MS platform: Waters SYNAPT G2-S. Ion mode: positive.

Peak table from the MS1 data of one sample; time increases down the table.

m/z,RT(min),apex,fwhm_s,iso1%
181.932,1.74,3.9e2,10,-
170.976,1.74,2.0e2,20,-
318.790,1.74,1.4e2,14,-
329.884,1.74,1.2e2,12,-
395.674,1.74,1.2e2,8,-
262.857,1.74,1.1e2,6,-
79.054,1.74,8.1e1,7,-
122.060,1.75,2.2e2,10,-
112.956,1.75,1.8e2,12,-
291.863,1.75,1.0e2,9,-
179.916,1.77,3.4e2,8,-
182.962,1.77,3.3e2,8,-
134.942,1.77,1.7e2,12,-
142.967,1.77,1.6e2,9,-
161.097,1.77,1.2e2,8,-
224.951,1.77,1.2e2,6,-
259.886,1.77,1.2e2,5,-
363.791,1.77,1.2e2,7,-
214.918,1.78,5.1e2,7,-
194.117,1.78,3.9e2,16,-
172.976,1.78,3.1e2,14,-
140.961,1.78,2.3e2,17,-
277.878,1.78,1.9e2,22,-
161.013,1.78,1.8e2,5,-
183.111,1.78,1.6e2,4,-
114.947,1.78,1.6e2,18,-
337.864,1.78,8.3e1,7,-
347.815,1.79,2.9e2,12,-
118.086,1.79,2.5e2,7,-
263.864,1.79,1.9e2,6,-
197.128,1.79,1.4e2,5,-
86.953,1.79,1.4e2,7,-
218.927,1.79,1.2e2,24,-
277.859,1.79,9.0e1,8,-
156.041,1.81,2.6e2,7,-
270.917,1.81,1.4e2,6,-
212.920,1.81,1.4e2,11,-
86.018,1.81,1.4e2,5,-
114.972,1.81,1.3e2,8,-
189.936,1.82,3.0e2,7,-
219.896,1.82,1.1e2,4,-
114.965,1.84,3.2e2,8,-
242.884,1.84,2.1e2,8,-
88.014,1.84,1.8e2,20,-
624.646,1.84,1.2e2,4,-
244.868,1.84,1.1e2,7,-
197.899,1.85,1.6e2,17,-
136.061,1.85,1.3e2,5,-
234.883,1.85,1.3e2,8,-
363.786,1.85,1.1e2,10,-
353.828,1.85,9.8e1,10,-
95.973,1.87,4.8e2,8,-
177.126,1.87,1.6e2,13,-
111.985,1.87,1.5e2,25,-
192.938,1.88,2.9e2,7,-
112.972,1.88,2.8e2,5,-
218.867,1.88,2.5e2,8,-
194.928,1.88,1.3e2,13,-
280.095,1.92,2.8e2,12,-
279.861,1.92,2.0e2,25,-
165.911,1.92,1.8e2,30,-
177.958,1.94,3.0e2,8,-
209.981,1.94,1.7e2,17,-
124.956,1.94,1.7e2,52,-
158.003,1.94,1.3e2,10,-
230.889,1.95,6.9e2,9,-
142.960,1.95,2.4e2,16,-
168.955,1.95,2.0e2,6,-
94.962,1.95,1.2e2,12,-
261.952,1.95,1.0e2,13,-
241.887,1.97,4.5e2,12,-
213.889,1.97,1.9e2,4,-
260.886,1.97,1.8e2,15,-
197.924,1.97,1.5e2,4,-
275.875,1.98,1.9e2,12,-
234.931,1.98,1.8e2,22,-
347.811,1.98,1.5e2,13,-
127.979,1.99,4.3e2,17,-
190.934,1.99,3.2e2,7,-
195.929,1.99,3.0e2,20,-
199.179,1.99,2.1e2,6,-
243.881,1.99,1.5e2,8,-
194.954,1.99,1.1e2,6,-
98.984,2.01,4.6e2,6,-
175.919,2.01,3.5e2,12,-
172.977,2.01,2.6e2,13,-
597.676,2.01,1.9e2,5,-
176.984,2.01,1.7e2,20,-
190.939,2.01,1.5e2,13,-
392.810,2.01,1.5e2,17,-
189.939,2.02,2.8e2,12,-
282.859,2.02,2.5e2,6,-
145.035,2.02,1.6e2,9,-
236.858,2.02,1.6e2,10,-
130.966,2.02,1.3e2,17,-
111.968,2.04,3.4e2,8,-
210.933,2.04,3.1e2,9,-
132.004,2.04,1.6e2,12,-
230.889,2.05,6.8e2,14,-
201.886,2.05,2.4e2,17,-
